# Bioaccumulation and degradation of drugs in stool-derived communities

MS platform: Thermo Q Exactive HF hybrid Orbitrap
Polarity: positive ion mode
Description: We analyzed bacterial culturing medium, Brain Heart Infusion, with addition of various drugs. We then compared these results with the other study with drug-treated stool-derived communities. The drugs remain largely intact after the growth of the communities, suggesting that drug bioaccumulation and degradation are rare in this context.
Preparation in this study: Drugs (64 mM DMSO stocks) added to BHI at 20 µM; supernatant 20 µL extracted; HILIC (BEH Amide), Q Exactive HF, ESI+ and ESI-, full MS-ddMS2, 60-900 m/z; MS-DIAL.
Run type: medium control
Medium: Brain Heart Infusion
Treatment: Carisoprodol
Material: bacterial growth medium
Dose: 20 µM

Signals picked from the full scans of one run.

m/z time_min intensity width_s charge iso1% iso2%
448.183 2.81 5.6e5 1 - - -
414.209 2.81 5.2e5 2 - - -
781.500 2.81 5.1e5 2 - - -
248.113 2.81 5.0e5 5 - - -
256.166 2.81 4.8e5 2 - - -
243.170 2.81 4.2e5 2 - - -
385.129 2.82 3.1e6 2 1 14 -
151.079 2.82 2.4e6 2 - - -
620.277 2.82 1.9e6 2 - - -
302.135 2.82 1.8e6 2 - - -
428.287 2.82 1.6e6 4 - - -
162.076 2.82 1.6e6 4 - - -
149.058 2.82 1.6e6 2 - - -
248.124 2.82 1.4e6 3 - - -
393.225 2.82 1.2e6 2 - - -
408.198 2.82 9.2e5 5 - - -
531.277 2.82 8.1e5 3 - - -
131.034 2.82 8.0e5 2 - - -
299.101 2.82 7.8e5 2 - - -
599.856 2.82 7.7e5 2 - - -
359.156 2.82 6.1e5 1 - - -
486.234 2.82 6.0e5 3 - - -
422.239 2.82 5.8e5 2 - - -
360.224 2.82 5.6e5 4 - - -
148.566 2.82 5.6e5 2 - - -
171.076 2.82 5.2e5 2 - - -
85.029 2.82 5.2e5 2 - - -
261.194 2.82 5.2e5 3 - - -
352.198 2.82 4.5e5 2 - - -
359.240 2.83 4.1e6 4 1 17 -
389.251 2.83 3.6e6 2 1 19 -
282.118 2.83 3.0e6 4 - - -
201.087 2.83 2.4e6 2 - - -
275.125 2.83 2.0e6 2 - - -
343.173 2.83 1.7e6 2 - - -
402.271 2.83 1.4e6 2 - - -
189.087 2.83 1.2e6 2 - - -
74.024 2.83 8.5e5 4 - - -
417.198 2.83 6.5e5 4 - - -
509.272 2.83 6.5e5 2 - - -
155.043 2.83 6.0e5 2 - - -
239.150 2.83 5.9e5 3 - - -
457.240 2.83 5.7e5 4 - - -
446.298 2.83 4.8e5 4 - - -
404.232 2.83 4.5e5 2 - - -
545.257 2.83 4.5e5 2 - - -
272.124 2.83 4.2e5 2 - - -
343.162 2.83 3.7e5 2 - - -
65.031 2.83 3.5e5 2 - - -
159.076 2.83 4.4e6 4 1 9 -
203.139 2.83 4.3e6 2 - - -
188.176 2.83 3.9e6 2 - - -
301.151 2.83 3.3e6 2 - - -
238.155 2.83 3.2e6 2 - - -
566.293 2.83 3.0e6 2 1 25 -
678.321 2.83 2.6e6 2 1 27 -
458.224 2.83 2.6e6 2 1 23 20
283.650 2.83 2.1e6 2 2 36 -
364.153 2.83 2.1e6 2 - - -
379.209 2.83 1.5e6 3 - - -
373.256 2.83 1.5e6 3 - - -
359.192 2.83 1.4e6 2 - - -
354.214 2.83 1.3e6 1 - - -
218.186 2.83 1.2e6 2 - - -
419.177 2.83 1.0e6 6 - - -
371.241 2.83 9.7e5 3 - - -
460.313 2.83 6.6e5 7 - - -
228.171 2.83 6.6e5 3 - - -
388.219 2.83 4.8e5 2 - - -
540.276 2.83 4.4e5 2 - - -
454.303 2.84 2.9e6 3 1 28 -
204.098 2.84 2.7e6 2 - - -
131.129 2.84 2.2e6 2 - - -
198.053 2.84 1.6e6 2 - - -
447.227 2.84 1.5e6 3 2 40 -
415.193 2.84 1.5e6 2 1 36 -
408.234 2.84 1.5e6 2 - - -
212.139 2.84 1.4e6 2 - - -
388.256 2.84 1.4e6 7 - - -
365.218 2.84 9.4e5 4 - - -
272.197 2.84 7.4e5 2 - - -
458.297 2.84 6.5e5 5 - - -
254.150 2.84 6.4e5 3 - - -
431.119 2.84 6.2e5 2 - - -
99.303 2.84 5.4e5 4 - - -
488.307 2.84 5.4e5 6 - - -
264.108 2.84 4.8e5 6 - - -
186.124 2.84 4.7e5 2 - - -
473.309 2.84 4.5e5 4 - - -
99.305 2.84 3.8e5 2 - - -
552.230 2.85 4.6e6 2 1 31 -
326.182 2.85 4.5e6 2 1 12 -
274.212 2.85 2.5e6 2 - - -
713.420 2.85 2.3e6 2 1 50 -
511.251 2.85 1.5e6 3 - - -
343.234 2.85 1.3e6 5 - - -
446.225 2.85 9.3e5 2 - - -
649.864 2.85 7.2e5 1 - - -
374.204 2.85 6.2e5 3 - - -
164.129 2.85 6.2e5 2 - - -
